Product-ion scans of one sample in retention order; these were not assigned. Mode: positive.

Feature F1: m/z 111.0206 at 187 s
88.0048;1000
78.9997;170
97.0100;152
69.0453;38

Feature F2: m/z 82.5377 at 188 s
71.0297;1000
62.0245;320
76.1894;62
67.3811;49
71.0540;48

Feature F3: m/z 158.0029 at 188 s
125.0028;1000
106.9924;766
111.9687;522
97.0080;180
84.9603;141
78.9976;126
129.9789;102
95.9739;99
70.9425;70
139.9630;57
63.0028;46
61.9724;31
88.9527;31

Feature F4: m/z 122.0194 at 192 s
122.0196;1000
70.0658;169
79.0185;125
97.0082;71
71.8771;59
51.9342;56

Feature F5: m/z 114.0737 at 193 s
72.9378;1000
91.0579;665
73.0475;487
90.9483;345
108.9589;51
79.0549;33
96.0813;32

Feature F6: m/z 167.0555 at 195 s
84.9604;1000
167.0556;140
102.9708;111
149.0452;73
125.9866;49
143.9967;36

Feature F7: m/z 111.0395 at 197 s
88.0048;1000
97.0103;124
78.9997;112
83.0611;49

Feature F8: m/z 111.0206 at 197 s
88.0048;1000
97.0102;201
78.9996;107
83.0609;55
83.0498;47
93.0703;43
56.9656;39
71.0089;37

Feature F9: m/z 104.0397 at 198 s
76.0269;1000
82.0268;432
67.0216;383
73.0216;301
85.0321;140
95.0346;65
91.0320;37
85.0140;36
86.0294;33

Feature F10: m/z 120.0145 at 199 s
116.9636;1000
92.0018;199
98.0016;156
88.9965;134
72.9377;130
90.9482;109
82.9965;103
96.9956;90
70.9586;74
88.9690;72
57.0343;72
100.9690;60
102.9482;47
74.0607;42
102.0040;32
108.9586;32

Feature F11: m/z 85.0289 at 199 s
85.0291;1000
57.0342;214
55.0186;39

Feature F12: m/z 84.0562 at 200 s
84.0563;1000
56.9656;224
75.0105;148
56.0502;148
66.0051;57
54.0473;57
52.9253;52
57.0893;46

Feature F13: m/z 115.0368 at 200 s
72.9378;1000
69.0705;963
115.0369;936
92.0576;532
84.0814;483
70.9584;373
55.0186;358
97.9690;346
55.9350;322

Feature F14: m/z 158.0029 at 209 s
125.0029;1000
106.9924;824
111.9688;318
112.0286;273
100.0762;196
97.0081;165
84.0157;123
135.0235;112
75.0105;99
84.9604;99
78.9976;96
103.0234;79
90.0156;73
129.9791;66
70.9425;57
81.0103;54
158.0028;46
139.9634;38

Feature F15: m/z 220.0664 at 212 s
161.0296;1000
192.0151;176
131.9746;166
160.9723;162
115.9798;151
159.9695;133
174.0042;132
133.0349;129
159.0614;120
178.9821;107
177.9793;98
116.9798;74
179.0927;59
206.0185;58
191.0112;51
176.9718;48
179.0678;46
148.0189;46

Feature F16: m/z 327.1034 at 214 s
327.1007;1000
243.0829;562
255.0822;401
281.0973;396
309.1089;264
237.0721;145
237.0853;130
225.0723;130
261.0935;118
255.0953;98
217.8832;85
193.0951;82
211.0927;75
150.0526;73
95.0163;67
77.0061;62
208.0582;61
58.0660;59

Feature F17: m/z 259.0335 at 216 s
218.0073;1000
199.9966;839
241.0232;473
181.0564;376
259.0334;95
181.9859;58
239.0273;57
114.0554;46
179.0605;36
223.0123;35
163.0458;34

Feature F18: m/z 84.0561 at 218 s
84.0562;1000
56.0503;107

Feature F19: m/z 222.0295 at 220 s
208.0142;1000
190.0036;355
166.9876;180
148.9770;167
181.0567;120
176.0049;76
133.9749;74
130.9668;66
222.0294;47
143.9969;44
162.0078;42
163.0107;35
163.0272;32
84.9603;32

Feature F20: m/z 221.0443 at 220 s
175.0013;1000
133.9748;957
143.9969;868
162.0075;805
193.0118;489
84.9603;409
132.9908;244
179.9798;194
156.9907;111
151.0013;101
161.9693;100
115.9643;85
135.9902;64
151.9852;63
97.9917;59
180.0180;58
102.9707;32
143.9703;30

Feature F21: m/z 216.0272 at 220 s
175.0014;1000
193.0119;478
132.9907;286
133.9749;260
206.0191;206
198.0010;180
156.9910;152
174.9767;122
97.9917;103
151.0015;87
164.9924;84
175.0565;78
116.0022;74
60.0452;66
146.9811;51
143.1033;48
90.8761;46
103.9794;42

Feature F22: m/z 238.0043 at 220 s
208.0141;1000
210.0097;531
176.9720;403
190.0037;397
148.9771;165
166.9878;100
220.0816;93
128.9510;90
194.9826;80
179.0251;61
196.9786;58
178.9681;52
178.9766;50
191.9993;49
159.0613;44
130.9665;42
171.9932;38
220.1691;30

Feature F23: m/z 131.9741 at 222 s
131.9744;1000
130.0652;671
122.0194;236
99.0037;173
117.0578;168
73.0474;158
91.0579;157
72.9379;144
60.0452;107
70.9586;98

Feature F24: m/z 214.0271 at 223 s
173.0009;1000
191.0113;848
131.9743;547
128.9509;399
190.9884;332
172.9775;232
141.0005;209
154.9900;143
186.0240;135
149.0010;130
146.9609;110
149.9612;104
158.0269;100
133.0497;92
105.9350;90
184.9973;87
113.9640;72
77.0757;71

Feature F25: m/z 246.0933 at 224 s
146.0300;1000
187.0566;812
128.0196;400
164.0404;152
159.0617;97
176.9721;87
205.0667;42
141.0509;40
118.0352;38

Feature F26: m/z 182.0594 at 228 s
182.0603;1000
135.9703;245
163.9404;148
180.0639;96
164.0493;95
159.0615;89
140.0298;78
168.0244;53
105.9351;47
164.0421;46
141.0331;41
112.9672;40
153.9805;38
123.9454;38
141.0507;37
140.9617;35
118.0346;34
96.9722;33

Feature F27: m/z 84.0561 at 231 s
84.0563;1000
56.0502;270
75.9326;39
53.9558;39

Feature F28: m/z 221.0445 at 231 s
175.0013;1000
133.9749;912
143.9969;896
162.0074;776
193.0117;473
84.9603;433
179.9799;202
132.9906;197
198.0012;116
156.9910;110
151.9854;91
161.9695;85
151.0013;82
97.9919;71
115.9645;60
135.9904;55
203.0586;47
131.9747;47

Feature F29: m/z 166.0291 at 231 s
148.0187;1000
166.0292;985
142.9671;146
148.0274;130
88.9532;124
138.0343;65
130.0173;47
140.0300;36

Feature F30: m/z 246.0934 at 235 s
146.0299;1000
187.0565;739
176.9721;437
128.0195;389
204.9665;144
128.9508;126
194.9824;118
164.0403;113
159.0613;88
181.9753;55
135.9704;49
118.0351;47
234.8416;40
115.8407;36
50.0010;36
79.9755;34
74.0238;34

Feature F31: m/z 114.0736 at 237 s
91.0579;1000
72.9378;887
73.0475;724
90.9483;289
79.0547;49

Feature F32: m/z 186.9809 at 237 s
146.0298;1000
128.0194;273
164.0404;150
118.0352;135
119.9754;80
159.0615;79
163.9403;72
100.0248;63
181.9509;44
55.9351;34
136.0456;33
105.9352;32
128.9510;30

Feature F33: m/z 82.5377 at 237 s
71.0298;1000
62.0246;262
55.0549;53
66.9777;42

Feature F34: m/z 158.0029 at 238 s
125.0028;1000
106.9924;800
111.9688;304
60.0451;286
129.9792;197
97.0082;193
78.9977;103
98.9759;77
113.9843;70
95.9738;52
139.9635;50
158.0036;39
54.9477;34
88.9530;33
70.9424;32

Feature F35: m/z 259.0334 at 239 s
218.0076;1000
199.9967;931
241.0231;431
181.0568;417
235.8706;103
207.8756;102
225.8857;78
259.0333;62
216.0105;54
241.1173;47
101.1077;46
190.1371;46
95.8617;45
140.1056;45

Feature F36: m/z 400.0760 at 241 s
341.0386;1000
281.0186;231
359.0494;220
171.0500;104
377.0601;90
241.0550;83
175.0456;68
267.0017;65
201.0612;59
167.0561;55
149.0450;53
305.0174;52
70.0670;45
218.9152;44
294.8415;44
120.0225;43
111.9514;42
243.9788;41

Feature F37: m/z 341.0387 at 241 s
115.0369;1000
230.9933;300
249.0040;256
281.0178;128
149.0211;121
175.0452;84
201.0608;76
267.0021;58
212.9829;55
171.0504;51
133.0349;49
217.0559;37

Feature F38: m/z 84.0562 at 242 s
84.0563;1000
56.0502;133
72.0284;40
81.0926;30

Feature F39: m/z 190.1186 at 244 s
166.9876;1000
84.9603;717
148.9771;664
166.9431;473
131.0530;305
148.9327;176
143.9967;167
130.0500;138
130.9666;138
107.9063;127
167.0557;126
125.9864;120
82.0268;97
102.9708;90
173.0634;86
113.9642;79
121.9667;77
147.0584;76

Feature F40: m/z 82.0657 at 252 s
53.0029;1000
67.9900;137
53.9981;129
71.0297;119
82.0657;116
59.0658;52
54.0107;51

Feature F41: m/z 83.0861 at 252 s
55.0549;1000
83.0861;115

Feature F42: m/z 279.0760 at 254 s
159.9693;1000
177.9799;465
203.9953;307
173.0136;266
149.0231;210
219.0193;144
115.9796;98
209.9635;75
131.9745;67
237.9081;65
57.0706;40
116.0708;39
218.7756;38
219.0296;35
237.0304;32
255.8811;31
196.9190;31
251.9572;31

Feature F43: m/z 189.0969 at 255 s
105.0037;1000
86.9933;843
148.0275;538
147.0503;443
147.0307;253
68.9828;156
130.0169;152
129.0199;121
123.0142;120
166.0377;115
165.0609;105
121.9730;80
120.0328;64
118.9496;61
146.0299;57
106.0043;45
129.0398;42
148.0512;42

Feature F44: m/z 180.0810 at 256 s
138.0343;1000
84.9603;878
143.9969;646
162.0075;619
133.9748;393
120.0238;127
97.9919;89
102.9707;78
101.9503;65
116.0022;62
117.9799;54
134.0127;50
151.9852;41
140.0297;39
161.9692;39
59.0611;30

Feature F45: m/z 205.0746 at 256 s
84.9603;1000
118.9428;274
136.9532;243
146.0298;240
135.9702;213
176.9720;191
163.0279;150
128.9509;116
102.9706;97
128.0195;80
187.0818;76
90.9484;70
74.9533;63
187.0566;49
194.9825;47
164.0403;47
163.0200;41
145.0346;38

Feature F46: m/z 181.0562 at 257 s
181.0565;1000
84.9603;551
97.0081;365
163.0457;139
179.0608;128
163.0278;109
78.9977;87
140.0299;65
102.9707;62
139.0343;44
111.9686;37
145.0175;35
140.9908;26
161.0503;22
122.0194;22
138.0341;20

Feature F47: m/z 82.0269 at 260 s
53.0029;1000
53.9981;207
80.0580;151
67.9898;115

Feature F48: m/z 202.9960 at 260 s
84.9603;1000
162.0074;767
143.9969;726
133.9748;353
102.9706;96
97.9918;87
179.9800;73
116.0023;70
180.0181;58
161.9690;36
151.9854;33
113.9641;32

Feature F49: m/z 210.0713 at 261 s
168.0247;1000
150.0143;391
140.0299;375
208.0140;328
105.9634;151
130.9792;131
90.9482;122
55.9351;118
183.9125;106
149.9404;85
190.0038;80
148.9771;71
186.9355;70
168.9249;65
84.9605;62
166.9873;60
167.9510;55
145.9666;51

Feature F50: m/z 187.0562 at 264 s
146.0299;1000
128.0194;260
119.9754;191
164.0404;163
118.0352;140
145.0346;103
159.0617;91
84.9603;80
116.9519;74
100.0247;61
163.9650;60
118.9676;56
117.9599;37
136.0455;32
134.9624;30

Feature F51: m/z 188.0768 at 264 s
146.0298;1000
128.0194;433
118.0352;204
164.0404;183
147.0502;151
147.0307;147
105.0036;116
100.0248;105
86.9932;94
136.0456;68
110.0089;56
165.0609;39
129.0203;33
113.9640;32
165.0416;31

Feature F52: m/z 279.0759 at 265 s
159.9692;1000
177.9798;490
203.9952;239
173.0134;213
149.0233;153
115.9796;131
219.0185;112
131.9743;62
237.9082;58
219.0310;44
237.0290;37
236.9470;31

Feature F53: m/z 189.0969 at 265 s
105.0037;1000
86.9933;764
147.0503;483
148.0275;201
147.0307;170
123.0141;157
68.9828;140
165.0608;129
129.0197;61
130.0170;61
121.9730;55
128.0195;45
129.0397;44
146.0300;42
165.0416;36
166.0379;32

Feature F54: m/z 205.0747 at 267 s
84.9603;1000
118.9428;199
136.9532;167
163.0277;133
135.9702;133
146.0298;107
102.9706;90
187.0816;70
176.9720;69
90.9481;55
128.9509;48
74.9535;45
145.0171;44
145.0348;38

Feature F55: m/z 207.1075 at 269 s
147.0503;1000
105.0037;578
86.9933;564
165.0608;251
129.0398;87
146.0299;71
68.9828;68
88.9531;67
179.0609;62
137.9677;61
123.0141;58
118.9429;55
189.0788;53
189.0972;46
84.9602;44
148.0275;41
164.9078;38
136.9532;35

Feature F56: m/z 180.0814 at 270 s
138.0342;1000
84.9603;844
143.9969;627
162.0074;571
133.9748;468
120.0239;126
102.9706;87
161.9697;67
140.0297;64
97.9918;61
116.0019;55
151.9852;50
117.9799;48
90.9482;44
118.9427;44
136.9534;43
180.0810;32
74.9533;31

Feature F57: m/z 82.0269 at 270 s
53.0029;1000
53.9982;201
80.0581;166
67.9899;123
78.0091;49
55.9632;49
62.0902;43
60.0424;42

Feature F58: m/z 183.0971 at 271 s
99.0037;1000
113.9640;817
141.9587;283
131.9744;167
159.9693;165
97.9693;161
80.9933;94
72.9377;93
142.0256;36
56.9429;34
90.9482;34

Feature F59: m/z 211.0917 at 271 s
99.0037;1000
126.9984;711
80.9933;124
108.9881;118
169.0345;54
108.9141;45
128.0195;41

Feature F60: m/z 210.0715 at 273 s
168.0247;1000
140.0298;411
150.0142;363
208.0139;243
183.9124;166
90.9483;143
55.9352;134
168.9250;132
130.9793;121
131.9869;114
167.9509;73
148.9898;68
106.9922;67
190.0034;66
105.9636;66
102.9483;61
186.9353;53
149.9398;53

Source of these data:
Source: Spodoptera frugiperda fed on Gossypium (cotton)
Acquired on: Q Exactive
Preparation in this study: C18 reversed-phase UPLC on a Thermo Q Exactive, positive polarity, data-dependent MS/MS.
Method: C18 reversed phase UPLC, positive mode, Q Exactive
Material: larval faeces
Data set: Massive Cotton pos gutcontent faeces
